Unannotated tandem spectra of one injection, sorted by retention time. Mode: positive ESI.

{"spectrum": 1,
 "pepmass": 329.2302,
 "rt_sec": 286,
 "peak_mz": [149.059,329.234,98.981,151.093,151.109,327.259,105.031,174.996,295.040,137.093,147.045,84.051,124.089,165.125],
 "int": [100,97,34,13,12,12,12,11,11,11,10,8,8,8]}

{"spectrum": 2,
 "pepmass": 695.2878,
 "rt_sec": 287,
 "peak_mz": [695.293,365.131,575.246,635.273,253.160,366.135,381.125,383.221,137.017,379.149,361.191,119.086,271.226,283.155],
 "int": [100,26,26,22,20,20,18,17,14,13,12,11,11,11]}

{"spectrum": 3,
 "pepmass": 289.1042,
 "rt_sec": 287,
 "peak_mz": [289.102,286.975,160.985,221.081,221.140,247.137,83.084,105.922,97.101,273.123,116.958,218.122,270.102,271.168],
 "int": [100,11,10,10,10,10,9,9,9,9,8,8,7,7]}

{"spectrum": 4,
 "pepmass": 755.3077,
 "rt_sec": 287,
 "peak_mz": [755.311,695.288,635.263,696.296,313.182,253.157,515.224,575.243,195.117,636.264,455.202,444.110,314.183,143.068],
 "int": [100,16,9,9,6,5,5,5,4,4,3,3,3,3]}

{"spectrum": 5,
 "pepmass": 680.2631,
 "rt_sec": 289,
 "peak_mz": [365.136,337.105,366.141,338.111,367.141,243.098,365.069,339.113,254.075,678.434,164.081,677.382,278.068,123.044],
 "int": [100,58,19,9,5,4,4,4,3,3,3,3,2,2]}

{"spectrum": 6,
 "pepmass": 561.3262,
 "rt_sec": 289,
 "peak_mz": [525.307,373.217,561.333,543.315,387.238,401.216,227.126,355.212,213.111,544.320,245.142,415.230,157.085,125.094],
 "int": [100,98,87,81,67,59,58,47,44,44,23,23,22,22]}

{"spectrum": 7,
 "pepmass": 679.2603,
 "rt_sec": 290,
 "peak_mz": [365.135,337.104,366.139,338.110,335.218,336.224,149.061,339.109,662.077,367.145,368.126,271.059,644.123,394.154],
 "int": [100,62,16,8,5,4,3,3,3,3,3,3,3,2]}

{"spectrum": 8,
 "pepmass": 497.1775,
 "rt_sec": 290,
 "peak_mz": [497.178,261.108,233.077,402.128,149.058,495.305,291.028,459.309,378.161,135.117,495.203,372.219,381.105,276.211],
 "int": [100,26,15,9,9,9,8,8,7,7,7,6,6,6]}

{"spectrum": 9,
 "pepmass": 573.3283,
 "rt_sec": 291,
 "peak_mz": [337.104,261.108,365.135,262.115,555.319,338.110,123.079,227.127,233.076,413.216,171.100,335.226,366.138,470.234],
 "int": [100,56,35,16,15,14,11,10,9,8,7,6,6,6]}

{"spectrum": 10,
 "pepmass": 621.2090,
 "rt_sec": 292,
 "peak_mz": [307.094,337.104,308.100,338.106,215.018,366.144,365.111,619.354,618.405,307.189,372.137,380.109,445.871,157.093],
 "int": [100,35,21,7,5,4,4,4,4,4,4,3,3,3]}

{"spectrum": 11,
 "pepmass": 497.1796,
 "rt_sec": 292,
 "peak_mz": [497.181,261.111,277.066,495.292,367.206,129.063,334.118,264.717,355.128,97.096,107.081,181.191,239.143,447.263],
 "int": [100,21,11,9,8,7,7,7,6,5,5,5,5,5]}

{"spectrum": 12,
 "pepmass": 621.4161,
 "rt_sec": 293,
 "peak_mz": [621.419,307.096,337.100,308.097,338.108,539.998,295.239,523.294,303.118,603.258,502.182,282.100,305.175,405.219],
 "int": [100,41,29,16,9,9,8,7,7,7,6,5,5,5]}

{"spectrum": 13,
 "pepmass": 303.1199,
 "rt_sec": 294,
 "peak_mz": [303.122,95.084,285.030,155.038,283.032,141.123,235.078,295.190,283.158,261.043,192.140,267.205,246.999,200.914],
 "int": [100,13,13,12,11,11,10,9,9,8,8,8,7,7]}

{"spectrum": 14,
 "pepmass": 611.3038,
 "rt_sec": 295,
 "peak_mz": [611.304,423.202,365.132,437.212,455.223,209.115,425.263,221.008,366.150,489.208,609.321,276.148,394.673,595.308],
 "int": [100,19,10,8,7,5,5,5,5,5,5,5,5,5]}

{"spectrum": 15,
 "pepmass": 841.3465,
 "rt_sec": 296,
 "peak_mz": [841.349,781.330,721.298,279.172,131.083,601.257,782.310,602.277,399.227,156.092,481.223,441.248,413.255,421.201],
 "int": [100,23,17,10,8,8,7,6,6,6,6,6,6,6]}

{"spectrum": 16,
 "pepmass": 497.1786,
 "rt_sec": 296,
 "peak_mz": [497.178,381.097,233.080,261.108,262.126,435.245,495.046,444.033,95.084,234.084,357.077,337.108,265.109,283.181],
 "int": [100,10,9,8,3,3,3,3,3,3,3,3,3,3]}

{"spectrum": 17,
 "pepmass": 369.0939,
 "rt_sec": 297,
 "peak_mz": [217.045,369.096,149.057,105.032,367.139,218.058,175.133,367.094,319.985,326.179,83.049,229.144,305.242,183.026],
 "int": [100,63,24,13,13,6,5,5,5,5,4,4,4,4]}

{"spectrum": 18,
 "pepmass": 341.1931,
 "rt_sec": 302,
 "peak_mz": [163.073,105.031,341.196,339.112,225.116,262.113,269.129,95.046,207.108,83.084,339.070,139.107,197.011,268.875],
 "int": [100,36,33,20,5,5,5,5,5,4,4,4,3,3]}

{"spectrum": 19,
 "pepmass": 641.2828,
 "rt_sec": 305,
 "peak_mz": [641.286,337.103,453.180,245.071,227.128,324.146,263.081,454.186,471.186,327.151,359.217,639.288,323.181,446.116],
 "int": [100,50,49,41,34,31,27,14,14,11,10,10,10,10]}

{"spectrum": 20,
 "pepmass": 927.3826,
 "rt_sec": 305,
 "peak_mz": [927.385,923.012,924.013,867.356,807.335,868.378,627.280,790.993,117.068,687.306,507.238,565.963,922.940,365.213],
 "int": [100,78,31,28,13,9,9,9,8,7,7,6,5,5]}

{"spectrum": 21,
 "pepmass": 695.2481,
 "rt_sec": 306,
 "peak_mz": [381.132,337.105,382.139,338.114,381.049,348.211,667.193,383.129,273.103,545.359,105.069,174.102,227.129,526.642],
 "int": [100,22,15,5,4,4,3,2,2,2,2,2,2,2]}

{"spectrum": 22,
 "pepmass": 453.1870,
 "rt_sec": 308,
 "peak_mz": [453.190,419.339,451.263,446.207,414.198,195.105,246.016,295.167,419.303,370.157,371.076,163.076,240.073,335.211],
 "int": [100,14,12,10,9,9,9,9,8,8,8,7,7,7]}

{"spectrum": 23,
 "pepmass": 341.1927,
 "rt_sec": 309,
 "peak_mz": [163.076,341.191,105.032,339.115,295.113,215.022,324.161,327.193,81.031,163.051,289.220,97.065,226.088,258.941],
 "int": [100,72,68,27,6,6,6,6,6,6,6,5,5,5]}

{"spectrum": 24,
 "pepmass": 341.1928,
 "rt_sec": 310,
 "peak_mz": [341.192,163.074,339.110,105.032,152.110,149.061,164.081,212.113,300.880,323.656,168.059,265.020,338.114,246.993],
 "int": [100,96,19,19,8,5,5,5,4,4,4,4,4,4]}

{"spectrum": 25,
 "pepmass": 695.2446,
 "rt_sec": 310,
 "peak_mz": [381.130,337.104,382.133,338.108,693.439,246.084,459.217,477.290,341.189,503.256,365.137,633.089,351.209,469.073],
 "int": [100,49,24,12,12,7,6,6,6,6,5,5,5,4]}

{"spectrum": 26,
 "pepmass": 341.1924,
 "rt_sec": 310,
 "peak_mz": [341.194,163.074,105.032,339.120,106.034,152.109,123.043,123.083,179.112,305.264,215.031,227.125,149.056,161.132],
 "int": [100,73,19,15,5,4,4,4,4,4,4,4,4,4]}

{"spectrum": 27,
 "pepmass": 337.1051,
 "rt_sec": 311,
 "peak_mz": [337.104,335.220,333.403,308.238,83.047,221.830,335.158,186.140,267.059,305.175],
 "int": [100,16,1,1,1,1,1,1,1,1]}

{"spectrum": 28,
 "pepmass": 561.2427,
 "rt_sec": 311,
 "peak_mz": [561.244,441.200,149.056,337.111,467.142,381.265,445.253,559.305,173.128,346.924,559.248,152.105,338.104,442.167],
 "int": [100,19,13,12,12,12,11,11,11,10,10,10,10,10]}

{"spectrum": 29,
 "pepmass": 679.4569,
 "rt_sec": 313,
 "peak_mz": [365.134,337.105,679.461,338.109,366.139,363.119,677.339,677.386,367.144,367.205,593.123,365.228,676.416,337.035],
 "int": [100,44,25,16,15,4,4,4,3,3,3,3,2,2]}

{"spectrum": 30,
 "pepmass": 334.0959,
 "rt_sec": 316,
 "peak_mz": [149.059,334.096,150.062,105.032,197.012,215.022,179.000,151.064,106.036],
 "int": [100,18,14,10,2,2,1,1,1]}

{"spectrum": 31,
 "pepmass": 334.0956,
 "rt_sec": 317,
 "peak_mz": [149.059,334.097,150.062,105.032,215.023,197.012],
 "int": [100,17,14,9,3,2]}

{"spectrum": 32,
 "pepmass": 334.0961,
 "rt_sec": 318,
 "peak_mz": [149.059,334.096,150.062,105.033,215.023,197.011,179.001,151.066,106.036,267.053,285.061],
 "int": [100,30,13,12,4,3,2,1,1,1,1]}

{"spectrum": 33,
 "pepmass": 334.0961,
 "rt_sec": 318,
 "peak_mz": [149.059,334.096,150.062,105.032,197.011,215.022,179.001,151.065,285.067,106.034,160.991],
 "int": [100,35,14,14,5,5,3,1,1,1,1]}

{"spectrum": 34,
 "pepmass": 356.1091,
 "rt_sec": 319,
 "peak_mz": [149.059,356.110,105.032,311.080,215.021,197.011,179.000,285.063,217.062,150.063,135.120,160.987,208.059,106.037],
 "int": [100,39,22,8,6,5,4,3,3,3,3,2,2,2]}

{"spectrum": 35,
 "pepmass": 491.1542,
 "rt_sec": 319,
 "peak_mz": [334.096,149.059,335.100,475.106,105.033,197.012,215.022,371.081,179.002,285.062,389.091,336.097,150.062,160.990],
 "int": [100,15,10,8,8,5,4,4,3,2,2,2,2,2]}

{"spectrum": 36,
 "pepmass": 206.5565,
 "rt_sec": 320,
 "peak_mz": [105.032,197.011,165.111,204.055,195.051,106.033,150.978,168.993,160.991,133.053,161.994,178.998,77.038,199.015],
 "int": [100,14,8,7,7,7,6,5,5,3,3,3,3,3]}

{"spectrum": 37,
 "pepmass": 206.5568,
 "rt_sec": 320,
 "peak_mz": [105.032,195.048,204.055,106.037,197.013,179.005,165.113,196.034,160.992,105.061,133.094,149.135,77.037,182.123],
 "int": [100,41,33,27,21,20,17,7,7,4,4,4,4,4]}

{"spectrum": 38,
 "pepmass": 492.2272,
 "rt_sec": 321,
 "peak_mz": [334.097,149.059,335.099,475.105,105.032,215.023,179.000,197.011,389.089,371.077,160.989,285.062,476.111,336.093],
 "int": [100,23,12,10,9,6,4,4,4,3,3,3,2,2]}

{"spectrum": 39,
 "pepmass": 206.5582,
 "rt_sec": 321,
 "peak_mz": [105.033,197.013,165.112,204.050,178.999,195.051,94.970,150.982,160.990,77.038,198.007,195.216,178.122,194.967],
 "int": [100,56,31,26,22,19,11,9,9,8,8,8,7,7]}

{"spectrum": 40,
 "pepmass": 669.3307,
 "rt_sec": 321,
 "peak_mz": [373.225,353.078,669.331,355.215,391.235,354.080,334.101,375.233,337.202,337.103,371.222,355.081,374.228,667.424],
 "int": [100,92,75,54,39,30,16,16,15,15,12,12,11,10]}

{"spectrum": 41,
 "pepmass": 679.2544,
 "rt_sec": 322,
 "peak_mz": [365.135,337.104,366.140,338.109,367.147,363.124,677.444,337.059,337.277,243.100,149.058,364.125,89.061,263.237],
 "int": [100,56,25,10,5,4,3,2,2,1,1,1,1,1]}

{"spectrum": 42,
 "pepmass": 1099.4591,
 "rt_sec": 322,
 "peak_mz": [1099.464,979.429,1039.440,860.384,1040.456,799.356,919.383,619.282,980.420,559.276,739.319,169.102,679.300,497.271],
 "int": [100,13,10,8,7,6,6,6,5,5,5,5,5,5]}

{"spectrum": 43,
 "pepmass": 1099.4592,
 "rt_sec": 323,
 "peak_mz": [1099.463,1039.427,1040.447,980.426,979.402,799.347,919.268,167.086,679.303,801.359,169.098,854.298,800.345,919.393],
 "int": [100,15,8,8,7,6,5,5,4,4,4,4,4,4]}

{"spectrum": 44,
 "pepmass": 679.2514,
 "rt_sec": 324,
 "peak_mz": [365.137,337.104,366.138,338.110,367.142,677.452,363.123,339.110,184.075,357.135,445.220,158.070,282.020,123.048],
 "int": [100,51,21,10,3,3,2,2,1,1,1,1,1,1]}

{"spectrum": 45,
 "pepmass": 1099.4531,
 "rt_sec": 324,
 "peak_mz": [1099.454,1039.448,859.370,799.338,1040.434,477.264,980.424,979.417,337.107,920.402,739.330,919.407,619.288,219.116],
 "int": [100,12,10,8,8,8,6,6,5,5,5,4,4,4]}

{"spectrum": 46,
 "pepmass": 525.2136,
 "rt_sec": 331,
 "peak_mz": [525.207,261.113,105.040,262.114,409.125,337.103,149.137,305.099,505.277,157.087,256.221,105.068,199.162,240.129],
 "int": [100,11,8,8,7,6,5,5,5,5,5,4,4,4]}

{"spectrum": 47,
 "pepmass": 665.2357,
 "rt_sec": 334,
 "peak_mz": [351.119,337.105,352.122,338.108,353.124,663.327,351.167,663.394,351.040,320.102,339.109,451.046,365.130,275.202],
 "int": [100,44,23,5,4,2,1,1,1,1,1,1,1,1]}

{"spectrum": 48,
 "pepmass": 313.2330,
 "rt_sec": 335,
 "peak_mz": [149.059,313.233,105.033,119.084,249.068,150.064,293.198,292.112,295.227,133.064,149.103,311.207,291.892,127.094],
 "int": [100,52,7,2,2,2,2,2,2,2,1,1,1,1]}

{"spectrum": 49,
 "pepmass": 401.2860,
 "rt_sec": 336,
 "peak_mz": [401.287,345.138,163.077,278.169,297.154,346.154,324.304,384.739,151.072,286.154,227.122,271.084,118.047,399.245],
 "int": [100,3,3,2,2,2,1,1,1,1,1,1,1,1]}

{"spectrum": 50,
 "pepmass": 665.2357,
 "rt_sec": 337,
 "peak_mz": [351.120,337.104,352.122,338.107,339.111,353.125,338.074,335.124,663.433,265.170,133.087,89.059,177.113,201.128],
 "int": [100,76,25,13,3,3,2,2,2,2,1,1,1,1]}

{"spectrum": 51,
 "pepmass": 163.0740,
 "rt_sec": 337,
 "peak_mz": [163.073,105.033,119.049,119.025,122.061,122.957],
 "int": [100,46,17,3,3,2]}

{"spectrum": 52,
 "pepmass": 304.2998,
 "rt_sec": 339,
 "peak_mz": [304.300,213.239,212.234,134.106,91.055,139.050,283.196,154.945,277.144,287.018,288.195,172.942,179.004,213.109],
 "int": [100,25,18,11,11,11,11,11,10,10,10,9,8,8]}

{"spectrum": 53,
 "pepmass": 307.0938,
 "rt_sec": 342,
 "peak_mz": [307.094,163.074,109.099,305.305,81.070,105.031,291.195,152.038,95.086,181.164,164.073,79.052,106.037,127.146],
 "int": [100,22,3,3,3,2,2,2,1,1,1,1,1,1]}

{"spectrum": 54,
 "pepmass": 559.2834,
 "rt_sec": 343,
 "peak_mz": [559.281,233.080,226.109,557.337,311.197,345.190,242.287,487.347,520.365,412.662,465.257,211.071,395.195,105.032],
 "int": [100,24,23,22,22,21,20,16,15,14,14,13,12,12]}

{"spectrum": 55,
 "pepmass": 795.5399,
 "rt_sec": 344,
 "peak_mz": [795.549,337.101,793.490,597.312,311.052,127.127,313.174,446.230,227.124,627.193,691.362,167.107,510.042,411.142],
 "int": [100,17,14,10,10,9,9,9,9,9,8,8,8,8]}

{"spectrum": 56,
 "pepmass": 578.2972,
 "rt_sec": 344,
 "peak_mz": [337.105,261.107,338.111,560.291,559.282,365.130,275.131,575.308,575.361,262.115,224.083,562.302,109.844,295.138],
 "int": [100,86,47,33,23,20,19,17,16,16,15,14,14,13]}

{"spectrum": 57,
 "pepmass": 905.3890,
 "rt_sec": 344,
 "peak_mz": [905.386,209.132,433.188,293.146,665.263,605.288,725.318,845.387,486.243,387.041,867.391,115.053,347.179,270.136],
 "int": [100,18,17,16,15,15,15,13,13,12,12,11,11,11]}

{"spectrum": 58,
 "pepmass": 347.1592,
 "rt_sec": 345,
 "peak_mz": [347.160,345.181,291.100,155.071,163.078,235.039,149.060,293.107,164.081,227.032,249.782,345.241,105.037,309.259],
 "int": [100,19,13,8,6,4,4,3,3,3,3,3,3,3]}

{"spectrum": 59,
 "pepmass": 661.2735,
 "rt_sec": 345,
 "peak_mz": [347.159,337.105,365.129,345.180,338.104,379.290,289.181,657.051,291.095,365.006,348.169,291.059,349.185,506.287],
 "int": [100,55,22,19,18,10,7,7,6,6,6,6,6,6]}

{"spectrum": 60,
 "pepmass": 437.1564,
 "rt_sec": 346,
 "peak_mz": [437.160,173.107,283.025,357.168,335.226,350.869,367.250,227.048,399.918,154.056,227.122,394.139,124.077,325.286],
 "int": [100,12,10,10,8,8,8,8,7,7,7,7,7,7]}

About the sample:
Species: Homo sapiens
Acquired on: maXis
Material: feces
Study: Danone fermentation study
Accession: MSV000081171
